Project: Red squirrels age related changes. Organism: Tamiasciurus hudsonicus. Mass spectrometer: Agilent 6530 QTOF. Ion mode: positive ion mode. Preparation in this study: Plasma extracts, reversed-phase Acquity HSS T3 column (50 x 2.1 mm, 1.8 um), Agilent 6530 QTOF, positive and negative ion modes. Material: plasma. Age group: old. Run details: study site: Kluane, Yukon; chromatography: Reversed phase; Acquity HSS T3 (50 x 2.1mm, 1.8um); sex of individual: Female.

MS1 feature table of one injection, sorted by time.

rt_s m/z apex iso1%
941 361.202 4.1e3 25
942 279.182 4.0e3 -
943 255.158 1.6e4 -
943 251.127 1.3e4 16
943 211.134 4.6e3 21
944 188.165 7.4e3 14
944 183.138 4.5e3 -
946 381.222 4.5e3 -
947 377.242 7.3e3 27
947 387.213 5.3e3 -
947 403.210 5.2e3 -
947 359.218 6.8e3 27
949 301.217 1.2e4 27
949 315.138 5.5e3 -
951 235.163 1.2e4 18
952 262.662 1.3e4 41
952 265.145 3.9e3 -
953 97.970 6.0e3 -
954 347.216 3.8e3 30
956 255.160 1.9e4 16
956 272.186 6.8e3 -
956 274.184 1.0e4 -
959 205.121 6.1e3 -
961 126.977 8.7e3 -
961 509.357 8.1e3 32
963 381.227 5.5e3 -
964 245.116 5.2e3 18
964 271.087 5.1e3 -
965 209.116 1.0e4 18
965 359.218 5.1e3 -
965 207.136 2.0e4 14
965 225.149 1.3e4 -
965 279.158 1.1e4 18
965 223.133 8.2e3 -
966 255.166 5.3e3 -
966 295.187 5.2e3 -
967 325.169 4.7e3 -
967 590.310 4.2e3 35
968 253.145 5.8e3 -
969 237.147 1.2e4 17
